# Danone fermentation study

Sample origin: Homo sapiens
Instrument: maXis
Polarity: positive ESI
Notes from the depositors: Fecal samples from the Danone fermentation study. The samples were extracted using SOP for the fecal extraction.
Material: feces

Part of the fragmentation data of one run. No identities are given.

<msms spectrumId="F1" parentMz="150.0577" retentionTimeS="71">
<mz_values>105.033 106.038 126.043 99.003 105.077 125.038 138.054 118.037 122.021 95.037 100.026 116.967 133.063 91.057</mz_values>
<intensity_values>100 22 22 18 18 13 13 12 12 10 10 10 9 8</intensity_values>
</msms>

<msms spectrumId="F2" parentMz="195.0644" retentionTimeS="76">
<mz_values>195.063 135.046 177.089 108.960 136.934 113.964 89.061 152.957 168.103 135.080 154.943 178.118</mz_values>
<intensity_values>100 23 9 8 7 7 6 6 6 6 5 5</intensity_values>
</msms>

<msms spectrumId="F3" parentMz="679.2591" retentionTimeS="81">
<mz_values>365.135 337.104 366.137 338.115 337.061 398.067 234.082 392.040 360.996 99.068 267.924 269.035 427.051 433.052</mz_values>
<intensity_values>100 39 12 8 3 3 2 2 2 2 2 2 2 2</intensity_values>
</msms>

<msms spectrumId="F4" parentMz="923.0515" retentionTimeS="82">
<mz_values>789.989 677.979 565.965 321.929 247.934 678.976 250.912 545.958 791.003 453.948 339.941 433.940 212.913 655.970</mz_values>
<intensity_values>100 57 32 28 26 15 15 14 13 12 12 11 10 10</intensity_values>
</msms>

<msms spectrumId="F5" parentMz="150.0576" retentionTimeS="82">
<mz_values>105.034 106.037 139.986 104.008 139.005 95.086</mz_values>
<intensity_values>100 30 18 17 11 10</intensity_values>
</msms>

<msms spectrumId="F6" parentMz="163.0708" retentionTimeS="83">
<mz_values>105.034 75.043 130.044 139.051 151.055 117.053</mz_values>
<intensity_values>100 20 18 16 16 14</intensity_values>
</msms>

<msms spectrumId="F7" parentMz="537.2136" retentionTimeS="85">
<mz_values>337.107 225.110 338.111 223.091 304.005 360.087 264.992 335.194 396.098 344.005 374.120 83.049 434.524 149.059</mz_values>
<intensity_values>100 14 13 5 3 3 3 3 3 2 2 2 2 2</intensity_values>
</msms>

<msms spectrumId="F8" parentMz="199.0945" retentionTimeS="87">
<mz_values>199.097 153.034 176.952 153.060 113.109 79.053 105.035 177.960 123.041 139.074 161.079 158.962 179.008 197.070</mz_values>
<intensity_values>100 13 12 12 11 10 9 8 7 7 7 7 7 7</intensity_values>
</msms>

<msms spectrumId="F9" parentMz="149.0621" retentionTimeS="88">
<mz_values>149.059 105.034 127.000 106.040 138.834 99.001 143.036 131.972</mz_values>
<intensity_values>100 20 2 2 2 1 1 1</intensity_values>
</msms>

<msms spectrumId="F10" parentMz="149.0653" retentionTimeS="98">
<mz_values>105.033 138.043 132.004 100.941 147.047 105.072</mz_values>
<intensity_values>100 14 9 8 7 6</intensity_values>
</msms>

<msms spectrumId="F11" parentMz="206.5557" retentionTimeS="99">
<mz_values>162.054 190.052 105.033 187.030 106.034 195.005 184.048 163.019 145.008 173.012 177.030 188.048 134.057 139.019</mz_values>
<intensity_values>100 15 14 10 7 7 6 6 5 5 5 5 5 5</intensity_values>
</msms>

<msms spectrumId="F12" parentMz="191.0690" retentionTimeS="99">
<mz_values>191.070 144.103 179.047 147.029 163.018 129.041 167.985 185.028 92.966</mz_values>
<intensity_values>100 13 10 8 8 7 7 6 6</intensity_values>
</msms>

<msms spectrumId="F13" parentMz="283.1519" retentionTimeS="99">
<mz_values>283.150 265.140 265.252 257.074 261.055 281.122 217.084 169.021 163.076 177.110 187.972 190.963 119.085 167.073</mz_values>
<intensity_values>100 12 12 11 11 10 9 8 7 6 6 6 6 6</intensity_values>
</msms>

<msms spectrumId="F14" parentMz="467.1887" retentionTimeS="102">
<mz_values>467.193 204.062 318.970 288.124 380.078 410.790 152.950 155.044 229.057 181.093 378.242 146.997 234.083 299.124</mz_values>
<intensity_values>100 11 8 8 8 8 8 8 7 7 7 6 6 6</intensity_values>
</msms>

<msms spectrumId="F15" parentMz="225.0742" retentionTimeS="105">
<mz_values>225.074 149.061 150.094 148.045 125.108 143.093 159.115 99.046 192.063 101.060 97.065 136.932 149.091 131.976</mz_values>
<intensity_values>100 12 12 10 9 9 9 9 9 8 8 7 7 7</intensity_values>
</msms>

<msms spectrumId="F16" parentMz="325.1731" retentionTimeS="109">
<mz_values>325.174 207.115 305.157 138.074 120.082 183.144 197.117 305.669 161.109 165.992 248.135 280.161 83.049 150.963</mz_values>
<intensity_values>100 18 10 10 9 8 8 8 8 8 8 8 8 8</intensity_values>
</msms>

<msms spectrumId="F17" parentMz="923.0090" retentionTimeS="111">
<mz_values>923.014 789.993 677.977 565.964 247.933 321.933 433.948 790.992 453.949 229.924 250.913 675.980 248.916 341.940</mz_values>
<intensity_values>100 57 44 20 17 16 12 9 8 7 7 6 6 6</intensity_values>
</msms>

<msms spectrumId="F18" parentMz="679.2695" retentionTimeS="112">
<mz_values>365.136 337.105 366.137 338.111 337.055 489.981 259.101 491.097 537.092 354.864 523.028 579.388 292.946 345.080</mz_values>
<intensity_values>100 57 23 6 4 3 3 3 3 3 3 3 2 2</intensity_values>
</msms>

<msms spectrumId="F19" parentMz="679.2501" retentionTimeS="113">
<mz_values>365.134 337.107 366.140 338.105 380.009 367.145 434.049 334.099 355.350 438.019 210.967 302.927 261.053 379.962</mz_values>
<intensity_values>100 46 34 16 4 4 4 3 3 3 3 3 3 3</intensity_values>
</msms>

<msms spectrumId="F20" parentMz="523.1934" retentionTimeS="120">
<mz_values>337.105 209.079 338.111 339.111 498.492 507.483 267.120 309.130 243.057 247.055 233.083 260.056 327.067 422.138</mz_values>
<intensity_values>100 18 18 9 6 6 6 5 5 5 4 4 4 4</intensity_values>
</msms>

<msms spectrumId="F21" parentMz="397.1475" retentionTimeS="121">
<mz_values>397.149 209.077 268.070 171.104 247.026 135.997 197.016 240.094 227.069 395.152 144.981 373.124 374.013 360.440</mz_values>
<intensity_values>100 47 12 10 10 10 10 10 9 9 8 8 8 8</intensity_values>
</msms>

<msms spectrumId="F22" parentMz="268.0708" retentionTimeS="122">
<mz_values>209.084 233.062 169.068 234.987 163.074 258.080 265.113 253.165 89.057 127.073 183.000 246.984 130.063 199.038</mz_values>
<intensity_values>100 82 76 64 60 56 56 54 52 52 50 50 48 48</intensity_values>
</msms>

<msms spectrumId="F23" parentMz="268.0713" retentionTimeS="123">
<mz_values>185.079 268.071 259.066 87.043 266.144 241.079 173.054 252.133 163.076 123.087 156.062 235.037 151.029 182.025</mz_values>
<intensity_values>100 95 89 75 59 57 55 55 52 50 50 50 48 48</intensity_values>
</msms>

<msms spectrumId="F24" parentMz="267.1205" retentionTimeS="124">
<mz_values>267.121 85.998 207.031 227.060 100.037 243.060 256.075 159.082 213.101 234.220 81.057 249.217 132.081 249.072</mz_values>
<intensity_values>100 14 13 12 12 11 11 10 10 10 9 9 9 8</intensity_values>
</msms>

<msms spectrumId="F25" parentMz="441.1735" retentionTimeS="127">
<mz_values>441.179 239.091 285.042 267.058 295.119 259.170 229.060 204.076 113.025 136.075 149.065 304.129 315.112 259.081</mz_values>
<intensity_values>100 24 22 18 17 15 12 11 11 11 10 10 10 10</intensity_values>
</msms>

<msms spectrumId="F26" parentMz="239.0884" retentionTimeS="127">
<mz_values>239.090 163.072 221.121 109.088 95.088 196.966 197.039 197.011 83.022 221.086 100.084 181.083 139.075 195.119</mz_values>
<intensity_values>100 16 13 10 9 9 8 8 7 7 7 7 7 7</intensity_values>
</msms>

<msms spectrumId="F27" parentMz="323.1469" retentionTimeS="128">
<mz_values>323.147 268.086 255.103 123.055 222.050 231.056 144.104 121.079 229.063 136.074 143.085 312.994 143.031 266.074</mz_values>
<intensity_values>100 10 7 7 7 7 6 6 6 6 6 6 5 5</intensity_values>
</msms>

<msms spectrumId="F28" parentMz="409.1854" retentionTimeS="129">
<mz_values>391.199 392.202 215.028 371.446 235.099 297.074 256.029 296.930 262.900 319.196 157.136 209.086 325.084 278.117</mz_values>
<intensity_values>100 48 38 38 36 35 31 28 27 26 25 25 25 24</intensity_values>
</msms>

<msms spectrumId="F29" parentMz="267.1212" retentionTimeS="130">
<mz_values>267.120 145.108 107.052 98.988 124.091 202.088 121.052 151.051 241.008 245.051 139.079 165.082 165.969 216.907</mz_values>
<intensity_values>100 9 7 6 6 6 5 5 5 5 5 5 5 5</intensity_values>
</msms>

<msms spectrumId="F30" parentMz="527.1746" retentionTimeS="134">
<mz_values>527.172 283.115 283.153 329.090 281.132 337.115 149.061 195.038 105.034 334.099 267.117 153.052 522.972 443.656</mz_values>
<intensity_values>100 20 19 15 13 12 8 7 7 7 7 7 6 6</intensity_values>
</msms>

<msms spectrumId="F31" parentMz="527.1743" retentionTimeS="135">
<mz_values>527.172 283.156 337.106 283.112 329.090 525.205 265.097 221.079 220.068 370.140 409.153 465.183 328.091 424.175</mz_values>
<intensity_values>100 12 11 10 8 6 6 5 5 5 5 5 5 5</intensity_values>
</msms>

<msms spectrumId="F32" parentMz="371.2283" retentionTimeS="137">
<mz_values>133.086 89.059 371.225 177.111 283.173 90.064 134.091 87.043 265.163 239.147 177.087 221.138 207.138 328.195</mz_values>
<intensity_values>100 96 87 56 15 7 7 7 6 6 5 5 5 5</intensity_values>
</msms>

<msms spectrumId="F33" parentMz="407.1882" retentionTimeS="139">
<mz_values>407.193 249.114 349.181 405.014 323.130 390.201 193.089 221.147 179.005 235.101 387.119 258.959 282.081 165.086</mz_values>
<intensity_values>100 25 24 18 12 12 11 11 10 10 10 9 9 9</intensity_values>
</msms>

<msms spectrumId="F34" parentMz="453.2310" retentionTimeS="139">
<mz_values>453.230 435.217 451.219 207.102 149.061 183.068 338.128 128.066 285.075 294.199 335.078 134.093 149.077 242.079</mz_values>
<intensity_values>100 30 14 10 9 8 8 7 7 7 7 7 7 7</intensity_values>
</msms>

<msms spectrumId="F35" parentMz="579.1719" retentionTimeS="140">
<mz_values>337.106 579.179 267.157 265.108 265.137 338.099 365.133 428.962 576.181 321.079 247.137 124.077 321.128 261.061</mz_values>
<intensity_values>100 71 65 37 27 19 16 15 14 14 13 13 13 12</intensity_values>
</msms>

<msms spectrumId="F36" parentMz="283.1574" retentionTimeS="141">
<mz_values>265.139 281.135 105.031 187.094 265.085 247.133 268.082 223.139 215.026 97.065 228.919 242.087 263.090 218.149</mz_values>
<intensity_values>100 59 23 19 17 16 16 15 15 13 13 13 13 12</intensity_values>
</msms>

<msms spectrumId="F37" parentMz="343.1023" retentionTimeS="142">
<mz_values>163.075 181.051 105.035 164.085 343.097 96.946 155.067 145.060 99.046 199.065 229.076 341.066 171.062 335.063</mz_values>
<intensity_values>100 36 17 8 7 4 4 4 4 3 3 3 3 3</intensity_values>
</msms>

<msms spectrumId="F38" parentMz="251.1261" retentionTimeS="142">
<mz_values>251.126 182.083 175.037 203.047 215.026 237.086 161.057 249.108 193.087 209.091 240.043 129.063 159.116 202.048</mz_values>
<intensity_values>100 9 7 7 7 7 6 6 6 6 6 6 5 5</intensity_values>
</msms>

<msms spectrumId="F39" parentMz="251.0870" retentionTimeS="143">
<mz_values>251.089 241.109 211.078 212.942 203.064 109.101 159.084 143.000 151.140 157.059 226.119 233.049 175.074 194.087</mz_values>
<intensity_values>100 61 54 48 46 44 44 42 41 39 39 39 37 37</intensity_values>
</msms>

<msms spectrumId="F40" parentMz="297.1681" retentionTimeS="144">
<mz_values>297.166 279.150 295.117 212.059 256.085 261.179 265.139 105.033 181.892 220.069 277.083 219.142 256.108 281.134</mz_values>
<intensity_values>100 17 16 14 10 10 10 10 10 9 9 9 9 9</intensity_values>
</msms>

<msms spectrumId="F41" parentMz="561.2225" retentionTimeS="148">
<mz_values>387.133 249.065 231.055 388.137 213.044 195.035 405.139 250.070 389.145 167.070 232.060 337.103</mz_values>
<intensity_values>100 42 37 17 16 8 7 6 6 3 3 2</intensity_values>
</msms>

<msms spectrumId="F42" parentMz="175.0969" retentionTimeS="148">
<mz_values>175.098 157.087 83.086 111.081 129.091 139.075 87.080 161.049 162.053 81.071 110.923 165.981 105.035 145.002</mz_values>
<intensity_values>100 45 36 13 8 5 4 4 4 3 3 3 2 2</intensity_values>
</msms>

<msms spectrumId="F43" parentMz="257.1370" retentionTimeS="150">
<mz_values>257.137 239.166 195.050 179.109 125.090 117.060 105.033 224.095 97.059 111.081 119.087 186.098 241.147 123.046</mz_values>
<intensity_values>100 10 10 9 8 7 7 7 6 6 5 5 5 5</intensity_values>
</msms>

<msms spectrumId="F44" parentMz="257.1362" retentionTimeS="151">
<mz_values>257.136 143.062 117.093 189.102 161.105 111.076 241.148 113.096 192.106 129.103 147.039 215.126 179.107 210.153</mz_values>
<intensity_values>100 9 8 7 6 5 5 5 5 5 4 4 4 4</intensity_values>
</msms>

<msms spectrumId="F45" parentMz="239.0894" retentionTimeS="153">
<mz_values>239.089 163.074 181.086 223.133 105.035 235.082 223.063 167.068 222.077 114.063 161.049 95.053 217.074 137.059</mz_values>
<intensity_values>100 28 15 13 12 11 9 9 9 8 8 8 8 7</intensity_values>
</msms>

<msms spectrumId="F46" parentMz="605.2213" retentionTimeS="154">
<mz_values>605.226 365.140 337.111 181.048 603.212 602.153 293.104 240.085 602.209 365.071 220.089 603.282 400.067 235.053</mz_values>
<intensity_values>100 17 13 10 6 6 5 4 4 4 4 4 4 4</intensity_values>
</msms>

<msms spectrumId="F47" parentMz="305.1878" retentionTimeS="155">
<mz_values>180.102 181.106 251.125 138.089 109.103 180.073 253.150 163.118 181.019 84.077 254.036 157.088 188.924 199.166</mz_values>
<intensity_values>100 12 8 6 5 5 5 4 4 4 4 4 4 4</intensity_values>
</msms>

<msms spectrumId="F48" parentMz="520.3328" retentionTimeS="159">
<mz_values>520.329 503.301 337.106 133.086 89.060 265.157 504.322 177.115 338.101 227.029 313.135 121.030 283.153 503.185</mz_values>
<intensity_values>100 56 39 33 25 23 16 13 12 11 10 9 9 9</intensity_values>
</msms>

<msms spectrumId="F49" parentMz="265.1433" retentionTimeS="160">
<mz_values>265.141 99.043 159.081 161.093 205.083 85.064 163.058 197.053 208.096 174.057 195.070 206.124 149.088 201.112</mz_values>
<intensity_values>100 19 8 7 5 5 5 5 5 4 4 4 4 4</intensity_values>
</msms>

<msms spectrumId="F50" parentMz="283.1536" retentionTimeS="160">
<mz_values>283.152 265.142 281.132 123.036 165.088 121.029 167.064 183.100 95.047 207.097 124.051 161.098 85.069 250.030</mz_values>
<intensity_values>100 45 25 17 16 15 15 15 13 12 12 12 10 10</intensity_values>
</msms>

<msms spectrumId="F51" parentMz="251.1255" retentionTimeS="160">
<mz_values>251.128 159.911 154.066 172.944 165.092 186.121 210.024 77.060 115.053 184.076 213.081 162.082 105.029 119.085</mz_values>
<intensity_values>100 12 8 8 6 6 6 6 5 5 5 5 5 5</intensity_values>
</msms>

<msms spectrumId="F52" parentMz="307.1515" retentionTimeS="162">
<mz_values>307.150 305.126 289.148 272.126 304.184 107.069 182.093 127.115 191.123 109.062 239.058 123.042 165.130 188.007</mz_values>
<intensity_values>100 15 7 6 6 6 5 5 5 5 5 4 4 4</intensity_values>
</msms>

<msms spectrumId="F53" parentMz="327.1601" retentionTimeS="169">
<mz_values>137.058 301.134 327.157 325.196 247.086 163.079 164.071 229.075 325.155 133.064 295.139 182.079 263.111 138.065</mz_values>
<intensity_values>100 90 89 56 47 38 34 30 28 24 22 21 17 17</intensity_values>
</msms>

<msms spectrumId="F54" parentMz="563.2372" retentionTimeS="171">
<mz_values>319.108 563.237 245.069 301.096 263.081 227.061 267.158 337.108 320.111 285.130 209.050 246.066 189.045 299.094</mz_values>
<intensity_values>100 79 34 33 30 27 13 10 8 8 8 4 4 4</intensity_values>
</msms>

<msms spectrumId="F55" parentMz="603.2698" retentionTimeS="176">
<mz_values>415.165 263.081 245.070 416.168 227.060 433.175 209.050 417.169 264.084 246.074 281.090</mz_values>
<intensity_values>100 39 33 20 16 5 4 4 4 2 2</intensity_values>
</msms>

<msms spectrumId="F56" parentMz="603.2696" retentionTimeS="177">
<mz_values>415.164 263.081 245.070 416.168 227.061 209.049 433.170 417.166 246.073 264.085</mz_values>
<intensity_values>100 43 33 20 14 5 4 4 3 3</intensity_values>
</msms>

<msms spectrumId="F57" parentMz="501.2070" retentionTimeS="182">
<mz_values>501.206 180.105 347.155 165.139 498.286 498.218 498.694 499.254 208.081 143.111 499.185 499.298 291.119 233.075</mz_values>
<intensity_values>100 20 15 10 10 9 8 7 7 7 6 6 6 5</intensity_values>
</msms>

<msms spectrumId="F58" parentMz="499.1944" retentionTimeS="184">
<mz_values>499.188 497.247 229.070 496.186 297.094 337.115 350.132 497.196 131.082 375.136 113.028 278.134 111.084 354.116</mz_values>
<intensity_values>100 12 10 10 9 8 7 7 7 7 7 6 6 6</intensity_values>
</msms>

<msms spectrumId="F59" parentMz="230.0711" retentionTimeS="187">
<mz_values>230.071 105.033 215.025 149.060 197.014 150.063 179.003 225.065 207.054 160.991 181.037 163.027 212.099 216.024</mz_values>
<intensity_values>100 66 32 28 21 18 15 7 7 6 5 5 5 4</intensity_values>
</msms>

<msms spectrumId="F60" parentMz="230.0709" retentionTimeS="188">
<mz_values>230.071 105.034 215.021 150.063 197.012 149.058 178.999 106.038 160.990 166.132 145.087 212.107 225.066 193.119</mz_values>
<intensity_values>100 81 45 36 32 21 14 13 7 7 6 6 6 6</intensity_values>
</msms>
